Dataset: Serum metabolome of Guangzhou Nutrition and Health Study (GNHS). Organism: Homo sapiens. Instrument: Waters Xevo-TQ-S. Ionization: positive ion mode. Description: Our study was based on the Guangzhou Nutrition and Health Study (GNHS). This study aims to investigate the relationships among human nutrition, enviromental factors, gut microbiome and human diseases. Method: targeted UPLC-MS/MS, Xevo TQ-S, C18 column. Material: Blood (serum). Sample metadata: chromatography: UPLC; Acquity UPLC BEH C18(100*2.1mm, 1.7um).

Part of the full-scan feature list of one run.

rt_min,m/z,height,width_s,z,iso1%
2.12,219.000,6.0e4,2,-,-
2.16,308.000,3.8e4,2,-,-
2.19,325.100,6.2e3,2,-,-
2.20,131.900,2.3e4,4,-,-
2.20,339.200,1.2e4,2,-,-
2.21,376.100,9.5e4,7,-,-
2.21,226.000,1.5e4,2,-,-
2.22,308.000,2.3e4,2,-,-
2.23,273.100,3.1e3,2,-,-
2.24,251.000,2.7e6,7,-,-
2.29,131.900,1.6e4,2,-,-
2.30,256.000,8.8e3,3,-,-
2.31,483.000,1.4e4,3,-,-
2.33,273.100,5.6e3,2,-,-
2.34,131.900,2.5e4,2,-,-
2.36,256.000,3.5e3,1,-,-
2.36,308.000,1.7e4,1,-,-
2.38,339.200,3.6e3,2,-,-
2.39,267.100,5.7e3,3,-,-
2.40,131.900,2.1e4,3,-,-
2.42,219.000,4.0e4,3,-,-
2.51,256.000,2.1e4,2,-,-
2.51,267.100,5.4e3,3,-,-
2.52,308.000,1.3e4,2,-,-
2.53,131.900,1.6e4,2,-,-
2.53,226.000,3.5e3,2,-,-
2.56,251.000,6.5e3,1,-,-
2.59,267.100,7.9e3,2,-,-
2.62,308.000,1.6e4,3,-,-
2.64,219.000,3.9e4,1,-,-
2.66,251.000,6.3e3,3,-,-
2.70,325.100,6.8e3,2,-,-
2.71,342.200,3.2e6,5,-,-
2.71,339.200,2.1e7,4,-,-
2.72,219.000,4.1e4,2,-,-
2.74,131.900,2.4e5,3,-,-
2.78,226.000,2.1e4,4,-,-
2.78,325.100,6.4e3,2,-,-
2.80,308.000,1.6e4,1,-,-
2.80,273.100,6.5e3,1,-,-
2.82,251.000,3.6e3,3,-,-
2.86,308.000,1.1e4,4,-,-
2.87,256.000,1.5e4,2,-,-
2.89,273.100,1.9e3,2,-,-
2.89,251.000,6.6e3,2,-,-
2.90,226.000,8.2e4,3,-,-
2.96,308.000,4.2e4,2,-,-
2.96,342.200,8.4e3,1,-,-
